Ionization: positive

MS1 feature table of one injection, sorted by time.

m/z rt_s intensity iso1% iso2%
127.037 256 4.7e1 - -
127.040 256 6.1e1 - -
154.988 257 4.8e1 - -
182.976 257 3.6e1 - -
741.204 261 5.5e1 - -
575.161 262 9.7e1 25 -
130.008 262 5.8e1 - -
102.013 263 5.2e1 - -
443.285 264 1.3e2 - -
421.008 266 1.0e2 - -
452.021 266 8.8e1 - -
206.050 266 8.0e1 - -
534.981 266 6.1e1 - -
532.985 266 4.7e1 - -
479.070 266 4.6e1 - -
382.093 266 4.1e1 - -
535.981 266 3.7e1 - -
536.973 266 3.5e1 - -
205.043 267 9.3e1 - -
531.980 267 7.0e1 - -
208.081 267 5.3e1 - -
177.050 267 5.2e1 - -
182.972 271 3.8e1 - -
441.113 272 4.4e1 - -
440.100 273 7.7e1 - -
225.146 273 7.2e1 - -
165.128 273 4.0e1 - -
102.014 275 5.6e1 - -
528.043 276 7.9e1 - -
632.063 276 7.1e1 - -
674.095 276 5.3e1 48 -
186.955 277 7.8e1 - -
154.992 278 4.6e1 - -
503.172 278 6.6e1 49 -
154.986 278 4.3e1 - -
111.984 280 3.7e1 - -
219.101 281 6.9e1 - -
128.952 282 8.2e1 - -
112.966 282 5.0e1 - -
237.107 284 3.6e1 - -
516.132 284 6.1e1 - -
650.014 285 3.5e1 - -
111.980 286 3.4e1 - -
355.112 287 6.0e1 - -
325.101 287 3.7e1 - -
436.170 287 1.1e2 - -
457.101 287 6.8e1 31 -
450.189 287 5.3e1 - -
155.069 287 3.9e1 - -
154.986 289 3.8e1 - -
115.967 289 3.5e1 - -
395.002 292 1.4e2 - -
351.006 292 7.8e1 - -
589.092 292 4.7e1 - -
365.036 292 1.3e2 - -
719.083 292 1.2e2 - -
680.128 292 1.1e2 - -
512.189 292 1.1e2 - -
513.078 292 9.4e1 - -
412.002 292 9.2e1 - -
987.160 292 8.8e1 51 -
229.975 292 7.6e1 - -
413.006 292 7.4e1 - -
327.065 292 6.7e1 - -
888.049 292 6.5e1 56 50
733.060 292 6.4e1 - -
601.050 292 5.8e1 - -
1228.111 292 5.6e1 - -
252.068 292 4.9e1 - -
437.024 292 4.2e1 - -
1089.118 292 4.1e1 - -
1061.114 292 4.1e1 - -
664.101 292 3.9e1 - -
681.137 293 1.4e2 44 -
1414.184 293 1.2e2 - -
633.090 293 1.1e2 41 -
1059.103 293 9.9e1 - -
383.105 293 8.9e1 - -
503.104 293 6.9e1 - -
545.104 293 6.5e1 34 -
355.057 293 6.2e1 - -
665.108 293 5.2e1 - -
396.012 293 5.0e1 - -
207.289 293 4.2e1 - -
650.101 293 4.0e1 - -
1400.189 293 3.9e1 - -
1071.144 293 3.6e1 - -
339.063 293 9.6e1 - -
663.091 293 4.9e1 - -
439.999 293 4.8e1 - -
1070.114 293 3.7e1 - -
350.003 294 1.4e2 - -
812.120 294 1.1e2 - -
817.125 294 6.4e1 - -
147.043 294 7.3e1 - -
179.072 295 1.0e2 - -
472.054 295 8.3e1 - -
419.140 295 5.8e1 - -
443.112 295 4.5e1 - -
825.289 295 4.1e1 48 -
